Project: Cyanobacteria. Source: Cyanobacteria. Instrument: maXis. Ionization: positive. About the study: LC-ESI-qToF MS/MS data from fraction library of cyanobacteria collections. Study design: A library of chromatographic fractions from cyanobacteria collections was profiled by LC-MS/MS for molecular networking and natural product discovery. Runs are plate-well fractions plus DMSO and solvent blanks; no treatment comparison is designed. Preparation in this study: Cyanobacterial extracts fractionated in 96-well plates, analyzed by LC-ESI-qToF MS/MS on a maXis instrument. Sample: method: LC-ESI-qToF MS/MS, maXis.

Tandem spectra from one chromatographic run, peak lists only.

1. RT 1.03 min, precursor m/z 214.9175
101.952 : 85; 116.002 : 110; 125.986 : 1000; 126.988 : 121; 134.035 : 81; 134.937 : 67; 137.001 : 533; 140.918 : 74; 141.979 : 64; 143.996 : 335; 146.006 : 766; 146.032 : 67; 147.000 : 71; 149.010 : 67; 155.921 : 69; 157.016 : 64; 158.040 : 71; 158.926 : 173; 159.048 : 65; 161.935 : 77; 162.020 : 67; 162.972 : 91; 169.005 : 65; 170.927 : 153; 174.990 : 97; 179.964 : 94; 185.933 : 82; 186.922 : 198; 187.052 : 73; 188.206 : 70; 191.114 : 76; 193.001 : 153; 197.973 : 167; 199.005 : 70; 213.095 : 64; 214.918 : 297

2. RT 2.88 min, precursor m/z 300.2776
120.092 : 21; 131.027 : 24; 140.142 : 90; 151.112 : 26; 167.104 : 22; 179.960 : 23; 180.986 : 27; 193.048 : 32; 197.078 : 22; 197.975 : 49; 198.955 : 27; 209.151 : 40; 210.143 : 38; 221.108 : 21; 231.094 : 24; 234.922 : 22; 240.032 : 28; 241.073 : 28; 243.023 : 33; 250.035 : 30; 250.092 : 22; 256.914 : 22; 257.245 : 31; 259.034 : 22; 263.739 : 50; 264.231 : 38; 269.105 : 33; 271.920 : 34; 275.198 : 32; 275.253 : 22; 282.149 : 24; 285.950 : 21; 291.763 : 26; 298.139 : 36; 298.304 : 42; 300.277 : 1000

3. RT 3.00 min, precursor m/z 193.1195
88.940 : 46; 105.952 : 46; 116.966 : 54; 129.043 : 46; 133.966 : 63; 134.095 : 53; 134.946 : 68; 134.972 : 51; 135.076 : 55; 140.039 : 54; 142.996 : 50; 143.046 : 67; 144.053 : 62; 146.032 : 65; 147.112 : 54; 149.052 : 62; 150.016 : 47; 150.952 : 56; 151.053 : 76; 153.061 : 67; 153.093 : 47; 155.067 : 64; 159.028 : 55; 161.973 : 68; 162.972 : 53; 163.079 : 78; 164.109 : 42; 165.080 : 72; 167.040 : 49; 167.978 : 108; 171.069 : 85; 182.086 : 73; 191.145 : 45; 193.119 : 1000

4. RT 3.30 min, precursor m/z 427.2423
107.088 : 110; 111.044 : 88; 160.921 : 90; 173.100 : 86; 181.119 : 90; 195.074 : 73; 203.101 : 94; 204.102 : 88; 205.085 : 90; 236.138 : 102; 242.927 : 106; 244.135 : 73; 247.129 : 1000; 248.139 : 167; 249.108 : 78; 249.136 : 100; 261.068 : 82; 284.055 : 78; 321.905 : 86; 328.877 : 73; 329.173 : 86; 341.230 : 86; 350.903 : 116; 356.103 : 100; 378.858 : 78; 387.139 : 82; 402.894 : 82; 414.846 : 78; 425.123 : 86; 425.217 : 55; 427.241 : 59

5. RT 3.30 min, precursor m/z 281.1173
77.915 : 36; 100.080 : 31; 101.005 : 86; 109.064 : 28; 123.039 : 31; 149.023 : 35; 156.994 : 27; 158.078 : 29; 162.976 : 36; 163.111 : 29; 166.996 : 28; 180.989 : 31; 181.123 : 32; 184.943 : 39; 195.105 : 29; 203.104 : 1000; 203.154 : 29; 204.108 : 191; 205.128 : 47; 206.020 : 29; 209.042 : 31; 213.954 : 34; 219.109 : 26; 221.117 : 120; 222.119 : 29; 223.113 : 27; 227.045 : 39; 231.984 : 37; 239.104 : 39; 244.132 : 36; 247.057 : 32; 251.182 : 32; 264.168 : 37; 265.084 : 29; 269.098 : 29; 279.161 : 29

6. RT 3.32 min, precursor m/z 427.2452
144.966 : 80; 167.078 : 87; 188.017 : 86; 203.101 : 260; 227.177 : 73; 245.115 : 82; 247.130 : 1000; 248.136 : 71; 249.107 : 80; 249.148 : 162; 249.195 : 100; 250.176 : 62; 251.128 : 66; 265.139 : 67; 267.169 : 73; 279.072 : 66; 287.105 : 87; 289.135 : 64; 294.080 : 66; 294.938 : 78; 361.107 : 78; 370.100 : 86; 378.850 : 66; 381.155 : 93; 393.236 : 67; 416.989 : 86; 425.190 : 64; 425.219 : 180

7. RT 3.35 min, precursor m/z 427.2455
192.205 : 85; 203.104 : 258; 213.021 : 72; 226.152 : 68; 245.028 : 83; 245.112 : 147; 246.116 : 76; 247.130 : 1000; 248.091 : 74; 248.135 : 343; 249.145 : 70; 250.181 : 74; 263.116 : 99; 265.138 : 54; 273.152 : 74; 288.892 : 89; 296.204 : 83; 341.076 : 81; 349.899 : 93; 401.142 : 97; 410.217 : 78; 412.704 : 110

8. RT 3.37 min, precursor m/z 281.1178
90.104 : 31; 100.074 : 53; 101.003 : 39; 106.065 : 36; 113.965 : 28; 127.036 : 29; 135.113 : 36; 159.093 : 37; 161.968 : 32; 168.902 : 30; 173.058 : 32; 196.112 : 30; 203.104 : 1000; 204.105 : 188; 205.050 : 29; 205.112 : 73; 221.116 : 146; 241.109 : 40; 242.068 : 38; 248.110 : 40; 261.158 : 27; 263.160 : 39; 264.242 : 30; 278.195 : 33; 279.124 : 32; 279.159 : 70

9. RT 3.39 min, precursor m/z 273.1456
135.079 : 59; 143.084 : 76; 148.986 : 73; 162.974 : 86; 164.084 : 59; 164.125 : 61; 165.994 : 59; 172.998 : 57; 173.999 : 55; 177.058 : 55; 180.173 : 62; 184.067 : 86; 195.127 : 76; 197.021 : 90; 197.152 : 67; 201.099 : 80; 203.101 : 84; 204.105 : 65; 207.139 : 66; 208.036 : 55; 209.186 : 66; 213.091 : 63; 214.015 : 63; 215.036 : 90; 221.985 : 78; 223.030 : 82; 226.994 : 57; 233.156 : 55; 234.961 : 76; 243.905 : 71; 245.125 : 89; 251.131 : 55; 253.145 : 86; 255.134 : 58; 271.188 : 396; 273.145 : 1000

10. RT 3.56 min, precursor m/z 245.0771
77.041 : 90; 125.021 : 88; 135.054 : 76; 140.143 : 95; 145.065 : 95; 159.085 : 90; 163.115 : 67; 163.150 : 124; 164.966 : 88; 165.091 : 70; 166.968 : 78; 169.003 : 97; 179.008 : 86; 180.122 : 74; 180.984 : 74; 187.151 : 91; 203.105 : 322; 204.117 : 82; 204.971 : 99; 205.079 : 86; 205.107 : 97; 207.145 : 95; 209.964 : 91; 217.157 : 74; 219.183 : 84; 221.010 : 84; 221.113 : 183; 222.018 : 67; 222.944 : 70; 225.080 : 80; 235.130 : 67; 243.094 : 67; 243.136 : 59; 245.076 : 1000

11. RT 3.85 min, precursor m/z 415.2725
91.057 : 46; 105.071 : 30; 144.926 : 27; 176.143 : 664; 177.146 : 161; 178.151 : 31; 180.983 : 29; 224.918 : 40; 229.080 : 27; 234.117 : 27; 243.184 : 40; 254.769 : 28; 288.923 : 78; 318.884 : 40; 320.924 : 28; 342.169 : 37; 347.869 : 32; 351.912 : 44; 352.402 : 29; 354.048 : 31; 361.184 : 36; 369.889 : 48; 370.878 : 30; 372.906 : 34; 391.207 : 38; 393.150 : 31; 412.927 : 27; 415.276 : 1000

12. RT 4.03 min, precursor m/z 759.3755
227.133 : 53; 296.938 : 50; 326.143 : 75; 366.994 : 53; 378.262 : 59; 430.212 : 58; 437.195 : 1000; 437.296 : 69; 438.198 : 319; 439.197 : 155; 453.153 : 62; 474.828 : 83; 622.857 : 50; 649.781 : 60; 658.710 : 53; 661.727 : 81; 689.783 : 76; 702.148 : 60; 744.343 : 55; 755.407 : 53

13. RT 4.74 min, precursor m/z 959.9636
101.007 : 81; 226.956 : 70; 273.185 : 55; 341.209 : 65; 503.119 : 63; 523.238 : 49; 600.271 : 76; 609.901 : 55; 734.041 : 62; 742.406 : 66; 747.785 : 73; 751.737 : 49; 761.750 : 66; 772.206 : 65; 783.641 : 57; 802.203 : 65; 808.631 : 58; 811.310 : 65; 820.309 : 58; 826.637 : 55; 836.624 : 55; 837.678 : 73; 844.298 : 65; 847.076 : 60; 858.579 : 87; 860.656 : 70; 871.750 : 66; 880.631 : 90; 886.729 : 57; 894.260 : 65; 915.772 : 60; 949.562 : 84; 957.519 : 57; 959.964 : 1000

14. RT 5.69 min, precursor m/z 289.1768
113.060 : 48; 123.121 : 57; 131.088 : 48; 133.028 : 38; 135.079 : 47; 152.114 : 47; 167.014 : 40; 209.106 : 56; 214.910 : 37; 218.935 : 43; 220.940 : 50; 227.012 : 57; 230.963 : 31; 236.144 : 37; 236.946 : 37; 244.091 : 58; 247.123 : 37; 250.977 : 37; 257.048 : 37; 258.889 : 36; 271.165 : 38; 273.211 : 37; 277.203 : 55; 286.276 : 46; 286.308 : 60; 287.127 : 43; 287.196 : 52; 287.315 : 38; 289.178 : 1000

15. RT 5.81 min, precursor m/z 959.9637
270.982 : 78; 310.169 : 95; 424.895 : 84; 469.927 : 78; 719.676 : 87; 726.688 : 97; 754.642 : 72; 765.341 : 78; 786.122 : 70; 794.919 : 122; 803.325 : 97; 818.736 : 67; 819.858 : 67; 822.003 : 72; 831.583 : 67; 848.786 : 70; 857.675 : 72; 860.078 : 67; 860.738 : 72; 865.667 : 70; 866.235 : 72; 867.325 : 72; 873.085 : 97; 882.159 : 110; 898.645 : 70; 902.761 : 76; 908.697 : 76; 947.016 : 78; 959.963 : 1000

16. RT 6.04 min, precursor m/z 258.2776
123.116 : 64; 133.102 : 48; 146.061 : 56; 163.109 : 50; 179.962 : 47; 198.932 : 46; 200.927 : 50; 201.187 : 70; 204.108 : 62; 208.177 : 50; 213.163 : 54; 214.091 : 50; 217.956 : 65; 218.935 : 60; 218.973 : 46; 221.185 : 47; 228.063 : 47; 232.946 : 47; 234.940 : 70; 241.273 : 55; 254.976 : 55; 256.271 : 54; 256.300 : 204; 258.277 : 1000

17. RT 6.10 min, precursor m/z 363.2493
106.030 : 61; 137.045 : 70; 141.162 : 60; 153.007 : 65; 163.066 : 70; 227.220 : 94; 237.078 : 77; 248.888 : 66; 255.141 : 99; 297.177 : 78; 300.895 : 97; 323.858 : 92; 361.131 : 73; 361.231 : 51; 363.252 : 1000

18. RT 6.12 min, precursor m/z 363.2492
126.024 : 28; 136.075 : 27; 149.025 : 31; 183.073 : 32; 200.896 : 23; 215.109 : 30; 223.875 : 28; 225.151 : 26; 226.956 : 32; 243.135 : 32; 264.181 : 26; 273.175 : 24; 278.132 : 26; 283.693 : 23; 287.308 : 24; 289.180 : 29; 297.968 : 37; 305.195 : 23; 314.009 : 38; 323.385 : 26; 326.205 : 35; 328.194 : 18; 329.202 : 24; 336.026 : 30; 361.101 : 24; 361.142 : 28; 361.201 : 24; 361.234 : 50; 363.250 : 1000

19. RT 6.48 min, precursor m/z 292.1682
159.119 : 45; 175.085 : 30; 193.100 : 62; 194.095 : 42; 203.015 : 37; 207.102 : 36; 208.083 : 36; 208.109 : 38; 208.861 : 35; 218.105 : 30; 221.126 : 41; 222.130 : 37; 223.137 : 40; 234.083 : 30; 234.126 : 35; 235.094 : 51; 248.105 : 33; 248.124 : 57; 249.154 : 90; 250.122 : 162; 250.167 : 31; 251.135 : 46; 252.132 : 30; 262.123 : 111; 264.134 : 46; 274.153 : 62; 275.929 : 32; 277.144 : 30; 278.150 : 22; 292.170 : 1000

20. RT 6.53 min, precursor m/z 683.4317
186.082 : 37; 199.101 : 44; 201.094 : 45; 225.922 : 38; 229.119 : 40; 233.113 : 38; 243.128 : 53; 267.149 : 55; 301.143 : 41; 305.139 : 41; 308.133 : 48; 309.105 : 50; 314.824 : 38; 361.233 : 43; 367.184 : 43; 419.220 : 37; 456.158 : 46; 502.829 : 44; 516.710 : 40; 530.257 : 43; 570.732 : 44; 579.005 : 36; 598.239 : 42; 611.351 : 37; 645.293 : 36; 653.387 : 44; 662.920 : 45; 679.493 : 52; 683.434 : 1000

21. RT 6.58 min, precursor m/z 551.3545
127.035 : 57; 142.062 : 46; 184.113 : 59; 188.066 : 69; 199.095 : 57; 211.145 : 106; 280.050 : 65; 285.243 : 46; 341.256 : 47; 410.871 : 46; 423.796 : 55; 425.224 : 38; 429.218 : 44; 465.239 : 94; 502.329 : 49; 551.357 : 1000

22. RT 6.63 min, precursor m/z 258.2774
100.116 : 59; 119.089 : 64; 144.957 : 69; 151.114 : 45; 159.138 : 42; 167.143 : 47; 178.987 : 63; 189.078 : 53; 195.036 : 51; 198.935 : 50; 200.924 : 43; 206.160 : 64; 215.924 : 56; 234.157 : 62; 234.934 : 124; 234.955 : 57; 236.116 : 63; 236.950 : 53; 237.942 : 50; 240.266 : 57; 241.270 : 52; 246.054 : 72; 250.939 : 42; 256.222 : 47; 256.262 : 52; 258.280 : 1000

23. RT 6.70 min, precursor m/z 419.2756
128.959 : 21; 145.103 : 17; 167.032 : 17; 181.053 : 17; 190.100 : 24; 194.130 : 20; 227.100 : 21; 240.995 : 18; 245.122 : 15; 270.128 : 15; 282.902 : 18; 293.141 : 46; 293.232 : 17; 299.908 : 16; 301.168 : 16; 302.887 : 20; 317.688 : 20; 317.947 : 22; 321.238 : 20; 331.203 : 15; 335.199 : 16; 344.230 : 21; 350.889 : 27; 363.237 : 17; 373.031 : 18; 383.978 : 21; 391.227 : 21; 397.753 : 16; 399.207 : 16; 401.286 : 16; 406.855 : 16; 416.250 : 17; 416.344 : 17; 417.209 : 17; 417.242 : 17; 419.278 : 1000

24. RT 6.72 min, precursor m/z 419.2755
149.025 : 22; 161.102 : 28; 168.057 : 20; 180.127 : 22; 227.075 : 18; 249.092 : 25; 274.150 : 19; 283.176 : 26; 286.916 : 18; 292.986 : 21; 293.143 : 20; 304.208 : 21; 308.912 : 22; 315.167 : 27; 319.143 : 18; 328.866 : 21; 328.920 : 20; 333.404 : 26; 341.878 : 18; 350.888 : 15; 371.879 : 22; 373.208 : 20; 375.168 : 21; 376.978 : 22; 390.200 : 17; 391.750 : 22; 403.833 : 19; 417.031 : 16; 417.278 : 17; 419.277 : 1000

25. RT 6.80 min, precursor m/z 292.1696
98.975 : 85; 125.095 : 76; 149.020 : 60; 149.093 : 63; 158.965 : 83; 165.070 : 82; 175.104 : 56; 194.094 : 59; 199.061 : 68; 203.111 : 59; 208.942 : 60; 210.091 : 66; 219.103 : 73; 220.106 : 83; 221.114 : 66; 222.125 : 65; 232.075 : 59; 232.130 : 101; 232.840 : 55; 236.095 : 63; 237.117 : 55; 239.111 : 105; 247.126 : 55; 248.102 : 75; 249.154 : 60; 259.104 : 65; 261.120 : 80; 264.129 : 66; 269.053 : 60; 269.990 : 60; 273.221 : 60; 277.152 : 125; 290.153 : 402; 290.243 : 62; 290.271 : 70; 292.169 : 1000

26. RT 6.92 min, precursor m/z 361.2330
156.934 : 73; 158.961 : 87; 175.033 : 103; 191.001 : 75; 220.933 : 89; 226.227 : 69; 226.949 : 87; 233.156 : 81; 255.242 : 101; 271.847 : 109; 286.321 : 146; 291.924 : 71; 295.187 : 85; 310.688 : 79; 319.915 : 105; 320.888 : 75; 341.690 : 87; 358.367 : 81; 359.212 : 130; 359.377 : 49; 361.233 : 1000

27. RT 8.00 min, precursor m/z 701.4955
110.035 : 22; 128.032 : 37; 165.052 : 24; 165.093 : 22; 175.110 : 22; 187.107 : 25; 208.141 : 26; 223.131 : 44; 234.163 : 28; 236.135 : 22; 245.149 : 55; 247.133 : 23; 249.147 : 54; 250.147 : 25; 263.158 : 50; 274.154 : 37; 275.160 : 559; 276.166 : 157; 288.926 : 22; 291.155 : 32; 292.158 : 45; 293.187 : 25; 305.087 : 22; 340.169 : 26; 345.238 : 116; 346.247 : 99; 347.243 : 33; 361.233 : 157; 362.236 : 46; 362.920 : 40; 363.252 : 1000; 364.252 : 200; 365.254 : 27; 430.915 : 26; 678.337 : 27; 701.503 : 28

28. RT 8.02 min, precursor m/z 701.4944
95.054 : 23; 166.056 : 24; 175.103 : 29; 223.132 : 95; 224.134 : 25; 226.949 : 32; 233.150 : 29; 234.154 : 28; 236.095 : 28; 245.147 : 34; 247.168 : 62; 249.143 : 47; 263.161 : 27; 274.152 : 23; 275.162 : 490; 276.162 : 67; 291.153 : 79; 292.164 : 47; 297.143 : 24; 345.240 : 120; 346.247 : 98; 347.247 : 64; 350.816 : 25; 361.235 : 137; 362.238 : 46; 363.250 : 1000; 363.328 : 26; 364.253 : 191; 365.264 : 41; 378.234 : 27; 379.233 : 28; 430.167 : 25; 430.913 : 32; 610.806 : 32; 613.721 : 24; 701.497 : 102

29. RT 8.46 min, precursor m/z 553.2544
120.988 : 49; 123.117 : 47; 159.080 : 63; 209.149 : 42; 233.123 : 41; 235.133 : 42; 238.969 : 49; 249.130 : 49; 262.924 : 42; 271.133 : 51; 277.177 : 39; 288.923 : 51; 314.280 : 45; 341.304 : 39; 377.171 : 40; 377.256 : 37; 404.918 : 39; 418.879 : 30; 419.173 : 47; 419.212 : 46; 420.175 : 44; 423.039 : 41; 492.109 : 38; 496.317 : 40; 509.404 : 35; 518.326 : 43; 519.011 : 38; 519.809 : 46; 527.995 : 41; 540.096 : 41; 542.764 : 38; 550.670 : 46; 551.230 : 36; 551.315 : 40; 553.256 : 1000

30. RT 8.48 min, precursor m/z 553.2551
158.960 : 14; 165.126 : 21; 194.930 : 24; 243.187 : 19; 255.156 : 28; 374.324 : 22; 379.122 : 27; 386.372 : 20; 419.179 : 71; 424.829 : 27; 440.185 : 20; 458.162 : 23; 471.071 : 24; 484.220 : 27; 486.873 : 19; 497.466 : 23; 506.079 : 21; 518.825 : 28; 530.986 : 23; 542.041 : 20; 543.548 : 20; 543.831 : 26; 549.839 : 23; 551.619 : 24; 553.258 : 1000

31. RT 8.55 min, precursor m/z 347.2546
151.016 : 37; 152.945 : 35; 230.930 : 35; 246.179 : 39; 261.100 : 39; 288.131 : 31; 290.104 : 53; 302.883 : 31; 307.205 : 39; 308.206 : 27; 344.938 : 36; 345.120 : 35; 345.157 : 32; 345.197 : 67; 345.236 : 353; 345.349 : 45; 347.254 : 1000

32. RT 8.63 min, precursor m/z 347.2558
121.039 : 53; 239.104 : 68; 285.869 : 65; 287.311 : 45; 288.929 : 64; 298.672 : 69; 302.890 : 58; 307.198 : 53; 322.988 : 48; 325.202 : 48; 345.161 : 65; 345.194 : 47; 345.240 : 170; 345.275 : 61; 345.321 : 34; 347.256 : 1000

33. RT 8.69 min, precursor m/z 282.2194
134.096 : 99; 135.048 : 58; 135.099 : 180; 165.026 : 58; 169.091 : 69; 210.135 : 71; 211.135 : 132; 215.030 : 69; 233.159 : 68; 280.093 : 64; 282.222 : 1000

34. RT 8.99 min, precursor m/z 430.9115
107.967 : 95; 149.093 : 112; 158.964 : 246; 158.995 : 97; 165.129 : 104; 226.952 : 1000; 227.955 : 123; 228.954 : 89; 281.150 : 91; 289.891 : 85; 294.936 : 112; 297.229 : 89; 306.273 : 91; 322.283 : 78; 340.139 : 85; 341.076 : 93; 347.246 : 91; 352.252 : 93; 362.924 : 144; 371.817 : 89; 389.209 : 117; 391.211 : 85; 398.750 : 89; 428.338 : 55; 429.308 : 87

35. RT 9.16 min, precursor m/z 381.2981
109.102 : 289; 110.104 : 94; 127.989 : 70; 147.953 : 98; 151.149 : 101; 179.111 : 88; 184.889 : 74; 189.004 : 77; 198.957 : 81; 203.758 : 77; 226.949 : 70; 235.111 : 72; 239.230 : 81; 240.241 : 77; 243.933 : 77; 269.872 : 64; 284.064 : 64; 287.270 : 79; 299.884 : 98; 301.136 : 88; 307.319 : 90; 307.863 : 68; 315.103 : 79; 335.858 : 74; 351.666 : 81; 365.341 : 85; 378.289 : 112; 379.298 : 68; 381.297 : 1000

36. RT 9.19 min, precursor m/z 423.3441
145.943 : 24; 220.933 : 35; 221.937 : 27; 285.219 : 34; 288.916 : 100; 289.921 : 25; 295.196 : 22; 301.267 : 29; 307.214 : 28; 313.215 : 56; 315.195 : 27; 317.052 : 24; 341.186 : 19; 354.976 : 25; 387.264 : 33; 390.243 : 26; 421.279 : 26; 421.328 : 22; 423.344 : 1000

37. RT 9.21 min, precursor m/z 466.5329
156.094 : 33; 182.056 : 37; 234.078 : 32; 242.127 : 37; 242.284 : 29; 243.286 : 30; 262.920 : 38; 265.107 : 38; 306.224 : 34; 352.831 : 31; 357.256 : 31; 361.160 : 37; 385.824 : 33; 391.217 : 27; 397.709 : 39; 398.213 : 31; 405.795 : 38; 411.387 : 37; 417.264 : 36; 423.155 : 38; 423.292 : 39; 424.911 : 33; 425.843 : 36; 432.304 : 68; 434.317 : 41; 445.349 : 37; 445.395 : 32; 445.828 : 41; 447.333 : 43; 448.304 : 30; 455.316 : 36; 460.175 : 43; 463.374 : 36; 464.278 : 40; 464.420 : 38; 466.535 : 1000

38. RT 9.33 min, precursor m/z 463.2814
166.084 : 53; 175.114 : 59; 178.999 : 73; 226.954 : 69; 242.920 : 53; 255.134 : 60; 256.133 : 60; 316.213 : 87; 381.198 : 53; 385.238 : 69; 387.249 : 47; 388.166 : 81; 407.219 : 46; 420.211 : 51; 459.292 : 68; 460.277 : 75; 460.312 : 53; 460.780 : 156; 461.269 : 51; 463.282 : 1000

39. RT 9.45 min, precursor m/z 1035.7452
226.953 : 87; 362.921 : 51; 424.899 : 38; 430.914 : 107; 493.885 : 41; 516.778 : 41; 526.387 : 42; 541.087 : 39; 541.281 : 38; 556.857 : 49; 601.364 : 39; 624.840 : 37; 628.862 : 43; 692.818 : 39; 702.370 : 43; 728.771 : 38; 757.531 : 56; 758.529 : 33; 760.514 : 38; 761.793 : 39; 779.515 : 64; 832.668 : 40; 838.225 : 48; 858.648 : 42; 861.649 : 38; 899.117 : 50; 924.127 : 44; 935.208 : 39; 961.187 : 42; 972.214 : 40; 979.214 : 42; 981.420 : 58; 985.277 : 47; 990.864 : 39; 1033.693 : 34; 1035.742 : 1000

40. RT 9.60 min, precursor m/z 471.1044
116.052 : 76; 117.056 : 15; 158.957 : 15; 168.085 : 21; 172.114 : 131; 172.153 : 19; 173.120 : 79; 174.111 : 22; 200.947 : 17; 207.116 : 24; 221.993 : 16; 226.958 : 23; 235.123 : 19; 244.150 : 16; 268.028 : 23; 269.026 : 22; 278.885 : 18; 286.033 : 18; 286.090 : 19; 289.044 : 18; 302.180 : 20; 311.934 : 15; 330.148 : 19; 395.161 : 15; 424.747 : 19; 452.936 : 15; 467.533 : 18; 467.784 : 17; 468.257 : 14; 468.300 : 18; 468.540 : 35; 468.570 : 36; 468.804 : 21; 469.309 : 22; 469.541 : 16; 471.104 : 1000
